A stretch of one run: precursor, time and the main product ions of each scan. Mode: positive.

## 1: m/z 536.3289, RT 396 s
536.3276:999 449.2773:64 359.3016:64 357.2972:119 339.2870:77 329.1581:59 274.1071:86 266.2505:75 265.2561:87 198.0834:72

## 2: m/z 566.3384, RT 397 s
566.3371:999 564.3581:85 337.1039:89 319.2261:88 254.0986:161 229.0657:133 199.0580:123

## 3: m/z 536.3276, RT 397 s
536.3276:999 450.2861:77 449.2892:90 424.1999:78 423.2063:78 357.3001:127 339.2949:136 213.0718:97

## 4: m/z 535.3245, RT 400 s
535.3242:999 532.3724:20 519.3585:16 424.1970:23 357.3004:20 339.2883:15 331.2808:16 313.2674:24 301.1258:18 265.2533:21

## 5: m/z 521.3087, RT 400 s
521.3092:999 345.3042:94 327.2974:42 314.2767:45 313.2755:109 265.2535:112 239.2364:112

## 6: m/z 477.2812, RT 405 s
477.2822:999

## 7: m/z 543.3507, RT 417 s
543.3508:999 367.2802:52

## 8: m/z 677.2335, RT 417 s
677.2321:999 606.1934:97 597.3041:116 570.2784:97 569.2755:152 567.2970:90 541.2832:77 533.1790:79 481.2588:88 467.2404:67

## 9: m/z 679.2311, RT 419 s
679.2303:932 677.2329:999 606.1917:103 597.3031:107 570.2789:115 569.2753:90 568.2880:102 567.2929:79 540.2711:104 531.1821:103

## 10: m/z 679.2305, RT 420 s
679.2318:922 677.2333:999 597.3014:62 569.2755:165 542.2794:62 541.2733:111 540.2722:149 533.1772:60 467.2446:53 424.2478:52

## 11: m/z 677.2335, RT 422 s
677.2324:999 606.1951:52 604.2005:54 569.2741:103 541.2820:55 540.2725:81 534.1703:47 533.1676:52 468.2496:49 467.2461:59

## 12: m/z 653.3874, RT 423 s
653.3852:999 471.2806:82 469.2788:273 444.2845:83 426.1788:81 425.1796:167 286.2440:98 243.0945:94 211.2055:71 155.1058:87

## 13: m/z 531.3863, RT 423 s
531.3868:999 349.1822:25

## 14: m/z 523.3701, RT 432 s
360.3185:161 359.3158:399 342.3088:345 341.3046:999 327.1951:96 285.2776:232 268.2704:219 267.2682:425 253.2505:76 249.2577:88

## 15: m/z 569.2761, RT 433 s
569.2767:999 567.2966:375 553.4407:67 541.2740:160 496.2494:72 495.2375:62 482.2268:90 481.2296:97 424.2188:55 423.2216:107

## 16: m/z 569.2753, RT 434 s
569.2756:999 567.2959:227 554.4278:77 553.4329:92 496.2467:120 481.2190:89 423.2132:101 395.2343:71 371.6665:71 337.1049:60

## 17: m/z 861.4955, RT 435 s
861.4987:999 815.4508:91 647.3809:80 551.2849:114 429.1609:81 385.1801:98 373.1111:96 371.1682:103 315.1084:123 301.0903:145

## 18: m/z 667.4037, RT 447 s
667.4048:999 503.3427:54 470.2824:105 469.2771:264 439.1942:81 333.1510:76 286.2396:71 285.2373:78 229.1459:62 221.1141:67

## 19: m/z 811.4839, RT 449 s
811.4827:999 777.4807:119 766.4363:136 765.4393:172 707.4454:180 541.3020:143 469.2766:191 385.1814:201 315.1039:116 301.0864:211

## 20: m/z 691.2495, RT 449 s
691.2476:999 689.3839:90 618.2220:66 611.3220:71 569.2786:120 566.2980:91 541.2826:135 540.2701:123 525.2836:64 392.3146:91

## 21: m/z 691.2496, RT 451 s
691.2480:999 570.2825:66 569.2734:149 567.2925:56 566.2847:64 545.1904:51 541.2784:68 540.2714:119 496.2505:53 395.2241:52

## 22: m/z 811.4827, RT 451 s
811.4828:999 778.4739:116 777.4705:226 765.4443:122 707.4333:177 654.3887:116 469.2787:275 373.1063:257 349.2332:131 285.2448:140

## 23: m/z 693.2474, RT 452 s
693.2480:999 691.3340:77 691.2473:780 620.2156:65 570.2795:67 569.2734:112 567.2872:84 541.2772:64 540.2728:144 494.2552:49

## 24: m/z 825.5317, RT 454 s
825.5342:999 823.5027:96 821.4912:83 509.4152:77 498.3164:84 497.3108:157 351.2227:78 314.2754:73 313.2797:98 105.0703:75

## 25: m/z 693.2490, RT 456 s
693.2492:999 691.2479:869 620.2184:116 570.2817:107 569.2775:147 567.3000:79 566.2875:81 541.2733:101 540.2725:126 453.2283:91

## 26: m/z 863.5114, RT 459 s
863.5091:708 861.4960:999 775.4240:95 689.3551:72 665.3339:107 633.3651:84 625.3173:66 605.2880:79 315.1011:92 243.0865:98

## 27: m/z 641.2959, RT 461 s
641.2956:999 638.4194:86 609.2751:69 582.2781:77 581.2768:126 535.2399:86 479.3948:57 462.1918:57 433.1987:70 335.2556:58

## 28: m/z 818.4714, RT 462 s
818.4711:999 815.5131:30 815.4518:50 814.5198:80 643.4549:25 641.4207:39 487.2920:32 331.2790:28 150.0646:55 149.0595:48

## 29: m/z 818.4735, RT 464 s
818.4756:999 815.5015:47 815.4536:52 814.5236:83 779.4897:71 487.2895:40 314.2789:51 313.2694:40 150.0642:66 149.0585:116

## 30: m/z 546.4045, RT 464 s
546.4037:999 109.1048:55

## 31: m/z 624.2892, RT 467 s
624.2902:601 622.0284:157 573.2480:72 564.2665:62 563.2571:126 562.2535:348 561.2480:999 533.2524:95 517.2601:85 515.2491:62

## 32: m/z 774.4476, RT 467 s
774.4481:999 771.5009:57 770.4944:71 335.2661:22 293.2126:26 277.2128:29 277.1413:25 273.1779:26 150.0676:60 149.0600:100

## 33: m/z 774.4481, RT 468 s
774.4470:999 772.5085:47 771.4915:31 770.4989:89 609.4483:21 597.3634:26 331.1811:28 285.2422:50 150.0651:32 149.0591:80

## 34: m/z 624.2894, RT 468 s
624.2891:753 622.0281:431 564.2674:77 563.2603:149 562.2536:484 561.2513:999 533.2563:230 517.2574:151 515.2485:76 415.9780:88

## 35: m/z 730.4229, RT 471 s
730.4235:999 727.4656:40 726.4670:72 453.2055:55 335.2586:60 315.1763:41 269.1747:34 235.1328:29 150.0598:69 149.0596:73

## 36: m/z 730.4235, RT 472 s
730.4238:999 727.9647:20 726.4706:44 607.3863:26 479.2217:23 453.2054:33 292.0860:18 233.1895:17 150.0636:42 149.0610:60

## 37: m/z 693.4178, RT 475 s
693.4181:999 569.2714:43 470.2823:48 469.2757:127 466.2126:48 465.2086:108 286.2453:44 285.2430:83 211.2058:46 145.0990:44

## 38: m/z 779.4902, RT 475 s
779.4913:999 777.4609:114 776.4589:97 775.5425:69 693.4161:86 551.2860:149 469.2752:169 429.2911:75 333.2019:191 286.2464:98

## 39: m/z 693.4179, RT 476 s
693.4174:999 691.2441:79 533.4244:46 493.3762:37 470.2749:54 469.2798:131 466.2084:54 465.2083:140 282.1753:37 247.1293:61

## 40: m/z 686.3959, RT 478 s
686.3947:999 683.4457:36 682.4388:34 491.3762:138 303.1116:33 286.2463:40 285.2415:74 281.1763:37 149.0617:28 127.0381:28

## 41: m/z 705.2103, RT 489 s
705.2120:999 703.4533:116 703.2102:983 645.1906:174 644.1949:114 643.1869:174 596.2613:187 593.2751:112 566.2523:129 507.2437:161

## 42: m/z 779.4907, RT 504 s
779.4886:999 777.4752:109 569.3258:65 551.2801:171 470.2778:65 469.2775:284 333.2050:107 313.2760:111 287.2457:67 285.2466:80

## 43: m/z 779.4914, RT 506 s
779.4916:999 777.4796:131 553.2882:52 552.2889:87 551.2838:155 470.2832:52 469.2770:227 333.2016:71 313.2741:91 285.2432:60

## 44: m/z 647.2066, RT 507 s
647.2061:959 645.2075:999 574.1783:138 567.2914:178 566.2899:480 507.2769:209 494.2618:196 493.2586:549 449.2682:182 421.2381:221

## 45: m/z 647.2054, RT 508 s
647.2060:959 645.2071:999 574.1754:133 572.1837:140 567.2881:215 566.2863:403 499.1482:135 494.2638:189 493.2596:414 421.2377:228

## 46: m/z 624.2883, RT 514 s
624.2870:999 591.2571:273 560.2352:203 559.2317:500 550.2506:358 549.2483:791 532.2391:211 531.2366:486 515.2407:300 485.2347:280

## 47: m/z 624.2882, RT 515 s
624.2892:999 622.0272:255 591.2594:332 560.2337:207 559.2310:592 550.2532:358 549.2461:672 531.2383:523 515.2438:261 486.1989:192

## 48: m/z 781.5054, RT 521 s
781.5038:999 779.4891:918 778.4795:122 777.4741:155 621.4834:70 553.3021:152 551.2854:112 469.2821:158 313.2697:76 171.1014:64

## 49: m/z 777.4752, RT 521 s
777.4760:999 775.4489:110 723.4989:117 559.4384:99 553.2928:159 551.2780:257 470.2793:208 469.2770:330 331.1831:116 285.2415:294

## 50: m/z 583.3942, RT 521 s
583.3919:999 355.1848:224 338.1839:141 337.1735:174 297.1637:67 273.1852:65 257.1135:76 217.0804:67

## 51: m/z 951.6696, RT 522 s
951.6655:219 949.5563:53 935.6577:58 584.4031:40 561.4088:81 201.1662:140 200.1646:999 156.1391:40 144.1012:58

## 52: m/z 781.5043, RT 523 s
781.5047:751 779.4911:999 778.4741:332 777.4788:219 603.4586:112 553.2926:87 551.2794:218 470.2790:93 469.2771:276 285.2405:82

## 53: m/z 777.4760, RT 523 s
777.4756:999 552.2806:126 551.2814:397 549.2681:156 479.3729:113 469.2775:476 333.2020:119 313.2769:147 285.2430:200 275.2033:145

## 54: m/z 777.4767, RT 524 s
777.4756:999 552.2843:39 551.2880:54 550.2728:46 549.2661:97 470.2790:58 469.2797:268 331.1868:97 285.2416:128 145.1064:33

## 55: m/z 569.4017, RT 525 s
569.3994:999 275.2020:80 275.1096:68 147.1162:58 121.0655:68

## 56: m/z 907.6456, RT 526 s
907.6422:222 285.2445:32 278.2189:29 277.2192:50 233.1897:37 202.1711:33 201.1674:144 200.1650:999 156.1376:57 149.0938:28

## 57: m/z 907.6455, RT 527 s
907.6436:235 277.2137:31 244.1912:23 233.1935:24 201.1680:143 200.2017:26 200.1649:999 156.1383:29 144.1022:31 121.0645:25

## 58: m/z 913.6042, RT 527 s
913.6020:999 910.6740:99 909.6586:111 897.3688:106 779.4941:94 277.2126:79 275.1609:70 202.1711:159 201.1689:211 200.1655:368

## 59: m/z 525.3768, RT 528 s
525.3765:999

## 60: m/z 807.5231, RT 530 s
807.5223:999 805.5106:225 551.2802:91 498.3159:67 497.3108:189 335.2578:101 334.2134:59 333.2011:212 313.2800:58 285.2417:64

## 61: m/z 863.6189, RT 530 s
863.6208:356 861.4959:33 847.5972:35 846.5973:32 234.1962:21 201.1696:159 200.1651:999 156.1398:87 149.0963:21 144.1021:32

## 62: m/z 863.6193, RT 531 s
863.6174:294 847.5983:25 846.5914:32 277.2151:22 233.1881:26 201.1675:145 200.1647:999 156.1383:73 144.1015:22 121.0631:35

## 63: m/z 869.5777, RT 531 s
869.5770:999 866.6316:50 865.6291:77 848.5977:46 721.4352:38 547.4298:30 379.2114:37 202.1700:71 201.1695:96 200.1637:159

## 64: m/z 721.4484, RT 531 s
721.4483:999 520.4057:32 499.3064:32 498.3061:70 497.3073:149 465.2097:80 313.2728:78 286.2419:40 281.1627:32 239.2402:35

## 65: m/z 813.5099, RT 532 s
813.5134:999 811.4952:87 811.4530:80 641.3964:65 536.2882:64 535.2882:136 520.2939:93 519.2894:277 285.2398:97 145.1036:81

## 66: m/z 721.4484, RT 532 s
721.4474:999 521.4115:25 520.4025:39 498.3116:65 497.3071:120 476.3338:28 465.2072:132 313.2730:69 285.2393:31 243.0848:29

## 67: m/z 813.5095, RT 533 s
813.5111:999 809.5331:71 612.4705:55 536.2855:73 535.2845:157 520.2948:78 519.2884:178 313.2720:70 299.2055:54 185.0407:53

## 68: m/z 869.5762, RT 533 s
869.5740:999 547.4330:120 521.3182:124 395.1805:135 313.2707:240 291.1940:140 275.1618:142 201.1668:178 200.1662:307 161.1294:130

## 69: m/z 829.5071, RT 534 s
829.5065:999 811.4903:71 662.3976:108 591.3114:169 578.3047:94 520.2895:67 519.2931:133 385.1818:73 373.1096:53 301.0891:92

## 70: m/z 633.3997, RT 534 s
591.2604:562 559.2337:641 549.2496:999 531.2369:520 521.2520:310 515.2453:320 503.2474:165 486.2033:160 485.2329:291 476.2153:160

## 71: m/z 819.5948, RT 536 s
819.5955:317 803.5688:32 802.5676:75 611.4678:43 335.2581:39 233.1904:22 201.1678:133 200.1648:999 156.1394:78 144.1015:28

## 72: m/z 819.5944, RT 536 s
819.5952:160 802.5679:34 611.4692:26 335.2580:36 259.2067:20 201.1683:123 200.1655:999 156.1382:57

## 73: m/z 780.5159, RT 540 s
780.5232:999 778.4650:57 777.5865:71 777.4758:67 776.5836:59 759.5379:40 202.1663:48 201.1660:109 200.1632:190 157.1416:36

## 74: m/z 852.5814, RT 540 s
852.5840:261 849.5497:53 451.3395:99 277.2240:70 260.1727:277 259.1698:999 233.1877:67 217.1551:51 203.1067:63 144.1104:55

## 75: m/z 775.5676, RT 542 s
775.5667:226 759.5460:53 758.5403:65 561.4514:46 469.2775:39 439.3423:48 285.2438:87 201.1679:134 200.1651:999 156.1377:59

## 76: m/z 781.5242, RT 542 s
781.5221:999 779.4911:774 761.4750:72 541.2947:157 470.2779:73 469.2782:175 385.1848:76 373.1112:119 301.0897:193 185.0417:86

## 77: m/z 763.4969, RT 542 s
763.4945:999 761.4823:72 563.4681:48 535.2881:113 470.2800:63 469.2728:172 285.2411:74 275.1963:52 201.1705:63 200.1656:69

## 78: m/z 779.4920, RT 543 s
779.4903:999 761.4816:128 541.2974:218 469.2771:316 457.2060:106 385.1819:137 373.1110:185 301.0901:209 200.1638:344 185.0423:110

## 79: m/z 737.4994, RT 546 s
737.5001:999 721.4846:117 577.4461:110 559.4362:237 519.4046:160 479.3716:209 349.2371:95 286.2458:111 285.2424:743 269.1752:109

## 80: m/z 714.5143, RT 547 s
714.5181:196 519.4068:37 285.2421:53 201.1663:160 200.1642:999 156.1399:46 144.1012:34

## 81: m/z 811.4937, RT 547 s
811.4951:999 808.5362:108 807.5018:66 611.4776:60 533.2729:225 520.2912:116 519.2917:176 316.1846:58 315.1911:127 131.0878:60

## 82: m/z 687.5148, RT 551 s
687.5163:164 672.4857:23 671.4908:101 670.4879:184 233.1939:22 201.1691:135 200.1647:999 156.1378:54 145.1011:21

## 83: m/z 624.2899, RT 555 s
624.2905:752 606.2787:122 605.2750:324 574.2528:167 573.2497:307 564.2719:89 546.2589:340 545.2555:999 535.2683:114 476.2205:92

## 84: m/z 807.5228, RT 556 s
807.5227:999 805.5047:377 551.2820:160 498.3112:86 497.3104:205 496.2970:65 495.2910:170 333.2022:80 313.2713:91 243.0872:73

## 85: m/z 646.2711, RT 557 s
646.2703:431 643.3994:81 627.4646:101 626.4702:216 537.2288:82 201.1688:277 200.1649:999

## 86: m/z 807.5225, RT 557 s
807.5234:999 805.5087:597 592.3198:79 591.3123:113 567.3094:95 519.2948:72 497.3067:72 495.2925:87 333.2057:74 315.1035:68

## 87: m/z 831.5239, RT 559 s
831.5220:999 829.5075:182 744.4422:111 743.4323:268 647.3743:98 592.3174:102 591.3138:184 519.2950:183 335.2588:115 313.2696:93

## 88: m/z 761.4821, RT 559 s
761.4814:999 545.4297:67 533.2733:97 470.2820:83 469.2788:352 315.1918:70 313.2728:59 311.2571:86 285.2433:80 219.1761:55

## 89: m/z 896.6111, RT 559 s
896.6133:330 831.5176:36 278.1891:115 277.1806:227 235.1582:39 234.1569:175 233.1546:999 217.1222:44 165.0868:51

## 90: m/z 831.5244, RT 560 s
831.5226:999 829.5059:211 745.4435:102 744.4398:236 743.4354:621 703.4066:104 519.2963:190 465.2084:108 371.1690:102 243.0855:107

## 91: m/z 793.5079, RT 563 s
793.5076:999 629.4777:261 612.4740:155 611.4700:250 565.2911:148 491.3740:251 489.3594:171 337.2740:309 335.2604:376 229.1433:544

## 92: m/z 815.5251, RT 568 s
815.5220:999 813.6348:95 813.5122:835 812.4934:99 535.2877:96 521.3071:114 313.2710:146 285.2425:78 277.2106:99 119.0898:89

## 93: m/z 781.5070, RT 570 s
781.5067:999 779.4934:152 763.4911:114 694.4227:161 693.4165:414 597.3596:102 541.2972:249 469.2775:387 301.0918:101 285.2415:127

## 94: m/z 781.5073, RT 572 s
781.5078:999 779.4903:128 763.4955:92 694.4200:147 693.4168:339 541.2979:188 469.2758:228 373.1136:88 301.0909:169 285.2439:98

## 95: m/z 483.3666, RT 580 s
483.3678:999 481.2687:51 172.0967:80

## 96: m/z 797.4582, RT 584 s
797.4578:999 795.5209:452 762.4848:409 761.4805:847 603.4602:129 534.2701:137 533.2732:118 413.2646:141 315.1927:103 285.2459:150

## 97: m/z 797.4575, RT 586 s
797.4576:962 763.4886:100 762.4830:332 761.4810:999 560.4380:70 533.2692:83 469.2756:79 315.1941:58 286.2456:67 285.2432:174

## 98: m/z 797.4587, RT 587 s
797.4572:919 763.4850:126 762.4847:442 761.4810:999 559.4335:79 534.2783:74 533.2708:167 477.2442:59 469.2773:78 285.2431:191

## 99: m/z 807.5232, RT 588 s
807.5228:999 805.5035:174 761.4779:134 721.4536:89 553.2990:103 497.3082:72 469.2793:177 415.2756:83 414.2686:384 413.2662:719

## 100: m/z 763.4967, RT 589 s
763.4965:899 761.6348:72 761.4823:999 562.4597:66 535.2916:78 533.2750:121 469.2781:234 317.2071:103 285.2500:59 229.1416:53

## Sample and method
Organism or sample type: Cyanobacteria
Mass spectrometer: maXis
Study: Cyanobacteria Plate 32 33 34
